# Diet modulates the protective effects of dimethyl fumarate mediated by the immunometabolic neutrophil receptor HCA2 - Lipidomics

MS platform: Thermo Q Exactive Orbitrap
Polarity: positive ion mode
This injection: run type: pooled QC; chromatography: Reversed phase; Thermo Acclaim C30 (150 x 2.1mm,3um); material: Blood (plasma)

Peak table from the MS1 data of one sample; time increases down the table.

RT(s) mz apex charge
1197 806.722 4.9e6 1
1197 946.884 3.1e6 -
1197 1573.425 3.1e6 -
1197 649.518 2.8e6 1
1197 1773.489 2.0e6 1
1197 870.665 1.9e6 1
1197 913.778 7.5e5 -
1197 782.570 5.1e5 -
1197 664.456 4.2e5 -
1197 481.424 2.7e5 -
1200 832.737 7.2e6 1
1200 853.727 7.1e6 1
1200 967.713 5.7e6 1
1200 1854.470 5.1e6 1
1200 647.502 4.7e6 -
1200 626.521 4.1e6 -
1200 1880.488 4.1e6 1
1200 988.807 3.9e6 1
1200 1849.523 2.9e6 1
1200 1875.535 2.6e6 1
1200 942.701 2.5e6 -
1200 987.811 2.4e6 -
1200 962.792 2.3e6 -
1200 1019.728 2.1e6 1
1200 837.693 1.6e6 1
1200 577.509 1.5e6 -
1200 1824.508 1.5e6 -
1200 1155.701 1.2e6 -
1200 944.703 1.0e6 -
1200 1079.671 6.3e5 1
1203 811.677 1.2e6 1
1203 913.723 1.0e6 -
1203 1906.502 7.1e5 1
1203 1766.440 5.8e5 1
1206 1003.770 7.8e6 1
1206 863.709 7.5e6 1
1206 889.725 4.9e6 1
1206 561.487 1.6e6 -
1206 1742.439 1.3e6 1
1206 587.502 7.4e5 -
1206 1048.827 7.4e5 -
1206 1716.421 7.4e5 1
1208 1075.914 2.0e6 1
1208 1878.550 1.2e6 1
1208 939.740 1.1e6 -
1211 1833.491 8.8e6 -
1211 934.783 7.5e6 1
1211 1801.518 7.3e6 1
1211 1828.537 5.9e6 -
1211 943.711 5.4e6 -
1211 1647.443 5.3e6 1
1211 1652.389 5.1e6 1
1211 964.808 3.6e6 1
1211 995.730 2.8e6 1
1211 841.668 1.9e6 -
1211 1884.511 1.3e6 -
1211 1131.702 1.3e6 -
1211 893.683 1.3e6 -
1211 1853.542 1.3e6 -
1211 890.780 9.4e5 -
1214 1725.487 7.6e6 1
1214 467.408 5.7e6 -
1214 960.798 2.8e6 1
1214 803.711 2.2e6 1
1214 862.764 1.2e6 -
1217 1024.830 8.1e6 1
1217 1751.504 5.9e6 1
1217 829.727 5.6e6 1
1217 1049.896 1.3e6 1
1217 677.550 6.5e5 -
1219 1723.467 3.3e6 -
1219 519.440 1.6e6 -
1222 940.806 6.5e6 -
1222 899.716 6.1e6 -
1222 1757.539 5.8e6 -
1222 914.792 5.2e6 1
1222 837.732 2.0e6 -
1225 1829.549 6.9e6 1
1225 649.518 6.8e6 1
1225 1834.500 5.3e6 1
1225 893.700 5.0e6 1
1225 971.729 4.6e6 -
1225 945.713 4.3e6 -
1225 1856.567 2.3e6 -
1225 1859.506 1.6e6 1
1225 1081.686 1.4e6 -
1225 1854.552 1.2e6 -
1225 988.716 1.1e6 -
1228 936.799 7.1e6 1
1228 1694.444 2.0e6 1
1228 1107.704 1.6e6 -
1228 815.701 7.8e5 -
1230 782.723 7.6e6 1
1230 979.771 7.2e6 1
1230 563.503 3.9e6 1
1230 1720.460 3.5e6 1
1230 561.487 3.0e6 -
1230 813.694 2.5e6 -
1230 915.742 1.4e6 -
1230 1886.528 9.7e5 -
1233 891.741 7.9e6 1
1233 1831.561 6.4e6 1
1233 839.710 5.2e6 1
1233 1747.477 4.1e6 -
1233 651.534 3.9e6 1
1233 966.819 3.3e6 -
1233 1857.576 2.5e6 -
1233 653.549 1.4e6 -
1236 928.813 6.6e6 -
1236 1077.928 5.5e6 1
1236 1026.847 4.9e6 1
1236 962.815 2.7e6 -
1236 997.743 2.2e6 -
1236 965.823 1.8e6 -
1239 833.748 7.8e6 -
1239 1741.517 7.8e6 1
1239 830.735 4.6e6 -
1239 1767.535 2.5e6 1
1239 1690.482 2.1e6 -
1242 521.456 6.1e6 -
1242 1632.428 5.6e6 1
1242 831.742 5.0e6 -
1242 1051.913 3.9e6 1
1242 1695.523 2.3e6 -
1244 801.691 7.3e6 -
1244 1813.519 5.4e6 -
1244 495.441 4.2e6 -
1244 1834.588 4.0e6 -
1244 869.700 1.8e6 -
1247 874.672 9.0e6 1
1247 1002.845 8.8e6 1
1247 916.810 7.9e6 1
1247 941.831 5.2e6 -
1247 947.726 3.9e6 -
1247 943.829 2.7e6 -
1247 1028.860 2.6e6 -
1250 895.716 4.2e6 1
1250 973.739 3.3e6 -
1253 1814.534 8.8e6 1
1253 938.816 7.9e6 -
1253 930.827 5.8e6 -
1253 1720.535 5.6e6 -
1253 1840.547 4.1e6 -
1253 1745.552 4.0e6 -
1253 1724.493 3.8e6 -
1253 1835.593 3.5e6 1
1253 1752.515 3.4e6 -
1253 921.725 3.4e6 1
1253 964.833 3.3e6 -
1253 1771.561 2.4e6 -
1255 563.503 8.8e6 -
1255 589.518 7.5e6 -
1255 591.534 3.7e6 -
1255 537.487 3.4e6 -
1258 754.728 7.3e6 -
1258 940.830 6.9e6 -
1258 1004.862 6.2e6 1
1258 983.802 5.3e6 -
1258 919.771 4.4e6 -
1258 537.523 3.5e6 -
1261 1604.356 5.9e6 1
1261 1599.397 5.4e6 1
1261 702.618 4.8e6 1
1261 1812.600 3.2e6 -
1261 1065.933 1.9e6 -
1261 858.791 1.8e6 -
1263 860.778 8.8e6 -
1263 1744.537 8.6e6 -
1263 885.791 7.6e6 -
1263 918.824 7.2e6 -
1263 1285.149 6.2e6 1
1263 1553.328 4.4e6 1
1263 898.734 3.4e6 -
1266 631.565 4.8e6 1
1266 1079.946 3.5e6 1
1269 728.634 7.7e6 -
1269 1525.379 3.4e6 -
1269 1053.929 1.4e6 -
1271 1549.383 8.3e6 1
1271 981.868 6.5e6 -
1271 1388.207 4.0e6 -
1274 287.273 8.3e6 1
1274 1346.177 7.6e6 -
1274 895.772 7.1e6 1
1274 694.631 6.5e6 -
1274 259.242 4.6e6 1
1274 273.257 4.2e6 -
1274 305.247 3.7e6 -
1274 591.535 3.7e6 -
1274 565.518 2.6e6 -
1274 617.549 2.3e6 -
1274 370.374 2.1e6 -
1274 676.601 1.4e6 -
1274 985.821 9.7e5 -
1274 255.210 6.9e5 -
1277 808.774 5.1e6 1
1277 563.540 4.0e6 -
1277 2714.331 3.3e6 1
1277 869.759 2.8e6 1
1277 922.788 2.7e6 -
1277 921.790 2.5e6 -
1277 969.867 1.8e6 -
1280 942.849 8.1e6 1
1280 782.760 7.9e6 -
1280 1351.204 7.2e6 1
1280 1577.412 6.3e6 -
1280 537.524 5.5e6 1
1280 834.791 5.4e6 -
1280 1006.881 2.5e6 1
1280 743.654 2.3e6 -
1280 711.547 1.9e6 -
1280 947.801 8.7e5 -
1282 1403.233 7.0e6 -
1282 879.748 2.0e6 -
1285 1345.161 5.6e6 -
1285 961.818 5.4e6 1
1285 678.619 4.4e6 -
1285 912.838 1.3e6 -
1288 1354.220 7.0e6 -
1288 1353.214 5.2e6 -
1288 737.695 2.7e6 -
1288 1988.784 2.5e6 -
1288 2592.306 2.2e6 -
1288 369.389 2.1e6 -
1288 258.229 1.7e6 -
1288 274.260 1.6e6 -
1288 2568.295 1.2e6 -
1291 719.651 8.4e6 1
1291 1859.721 6.4e6 1
1291 257.226 5.4e6 -
1291 1211.143 5.3e6 1
1291 273.257 4.9e6 -
1291 313.288 4.9e6 1
1291 259.242 4.6e6 -
1291 614.586 2.9e6 -
1291 285.257 2.0e6 -
1291 327.304 1.9e6 -
1291 271.241 8.0e5 -
1294 1917.712 9.1e6 -
1294 892.832 8.3e6 1
1294 723.604 5.2e6 1
1294 1919.719 3.6e6 -
1294 2618.329 3.3e6 1
1296 836.806 8.9e6 1
1296 944.863 7.9e6 1
1296 591.571 7.8e6 1
1296 1994.752 7.2e6 1
1296 537.524 6.9e6 -
1296 1043.952 6.3e6 1
1296 866.816 5.2e6 1
1296 1977.801 5.2e6 1
1296 2015.815 3.5e6 1
1296 1926.773 3.3e6 -
1296 1031.950 3.0e6 1
1296 841.761 2.9e6 1
1296 923.804 1.5e6 -
1296 856.811 1.2e6 -
1296 495.440 9.4e5 -
1296 949.818 9.2e5 -
1299 685.589 9.1e6 1
1299 1277.188 8.9e6 -
1299 914.853 7.5e6 1
1299 589.555 6.5e6 1
1299 1372.188 6.2e6 1
1299 970.879 5.4e6 1
1299 867.777 5.2e6 1
1299 1957.741 4.5e6 -
1299 654.618 4.2e6 -
1299 633.582 4.0e6 -
1299 893.793 3.3e6 1
1299 1951.783 3.2e6 1
1299 744.665 2.1e6 -
1299 2022.775 1.7e6 -
1299 941.873 1.5e6 -
1299 567.562 1.1e6 -
1299 576.506 8.6e5 -
1302 695.649 8.1e6 -
1302 1309.163 6.6e6 -
1302 1279.197 5.4e6 1
1302 1946.738 2.5e6 1
1302 1920.727 1.7e6 -
1302 1010.908 1.7e6 1
1302 939.859 1.6e6 -
1302 659.598 1.6e6 -
1302 1008.894 1.5e6 1
1302 966.886 1.0e6 -
1305 885.788 4.9e6 -
1305 989.850 2.7e6 1
1308 920.863 5.5e6 1
1308 1337.266 4.5e6 -
1308 1286.245 4.5e6 -
1308 858.827 1.8e6 -
1308 832.811 1.8e6 1
1308 663.453 1.2e6 1
1311 1346.248 6.9e6 1
1311 946.879 5.4e6 1
1311 972.895 3.8e6 1
1311 894.848 3.5e6 1
1311 1025.988 2.8e6 -
1311 1968.819 1.7e6 -
1311 301.288 9.2e5 -
1311 947.840 5.2e5 -
1313 916.868 8.8e6 1
1313 287.273 5.1e6 1
1313 1963.862 5.0e6 1
1313 737.695 3.6e6 1
1313 651.607 2.7e6 1
1313 869.794 2.4e6 -
1313 998.911 1.8e6 1
1313 921.824 1.7e6 -
1313 922.827 1.7e6 -
1313 1942.801 1.1e6 -
1313 899.797 6.1e5 -
1316 838.822 6.5e6 1
1316 993.937 5.7e6 -
1316 617.586 4.9e6 1
1316 895.808 3.8e6 1
1316 746.681 2.8e6 1
1316 942.884 2.7e6 -
1316 2575.369 2.6e6 -
1316 1342.297 2.0e6 -
1316 2582.401 1.9e6 -
1316 843.777 1.8e6 -
1316 1131.028 7.1e5 -
1316 549.487 4.2e5 -
1319 383.366 7.8e6 -
1319 1958.814 7.6e6 -
1319 1929.795 7.4e6 1
1319 647.573 4.7e6 1
1319 682.643 4.6e6 1
1319 965.851 3.4e6 1
1319 939.834 2.1e6 1
1319 1338.203 1.8e6 1
1319 1290.209 1.4e6 -
1319 846.827 1.2e6 -
1319 688.605 1.0e6 -
1319 967.890 8.1e5 -
1319 1916.788 7.6e5 -
1319 968.846 7.0e5 -
1319 751.636 7.0e5 -
1321 1281.221 7.8e6 1
1321 1312.190 4.3e6 1
1321 1936.768 3.3e6 1
1321 1905.804 3.0e6 -
1321 991.867 2.6e6 -
1321 1314.277 2.3e6 -
1321 1012.927 2.1e6 1
1321 1939.772 1.8e6 -
1321 913.820 1.2e6 -
1321 687.605 1.2e6 -
1321 1266.200 1.1e6 -
1321 656.634 1.1e6 -
1321 968.900 1.1e6 1
1321 904.870 1.0e6 -
1321 1297.164 6.3e5 -
1321 930.886 6.0e5 -
1324 948.896 4.3e6 1
1324 1286.177 3.3e6 1
1324 645.619 2.4e6 1
1324 1195.127 1.6e6 1
1324 834.828 1.6e6 1
1324 860.844 1.5e6 1
1324 886.861 8.2e5 -
1324 1953.799 7.3e5 -
1324 901.859 6.1e5 -
1324 1966.806 4.8e5 -
1324 1323.178 4.8e5 -
1324 973.858 3.6e5 -
1327 918.887 7.3e6 1
1327 944.903 5.6e6 1
1327 974.912 3.4e6 1
1327 922.881 3.3e6 1
1327 1000.928 1.9e6 1
1327 970.918 1.8e6 -
1327 979.868 9.6e5 1
1327 808.813 8.4e5 -
1327 865.801 7.2e5 1
1327 975.872 6.9e5 -
1327 927.836 6.6e5 1
1327 954.856 6.3e5 -
1327 927.877 5.2e5 -
1327 605.552 5.1e5 -
1330 897.827 8.2e6 1
1330 923.843 5.7e6 1
1330 871.812 5.0e6 1
1330 866.857 4.9e6 1
1330 621.618 3.4e6 1
1330 949.858 2.7e6 1
1330 1352.221 6.5e5 -
1330 579.537 3.4e5 -
1330 552.508 3.1e5 -
1330 944.850 2.9e5 -
1330 1159.060 2.6e5 -
1330 1551.444 2.6e5 -
1330 1524.423 2.5e5 -
1330 970.867 1.8e5 -
1333 701.623 9.8e5 1
1333 848.845 4.4e5 -
1333 874.861 4.1e5 -
1333 853.802 3.4e5 -
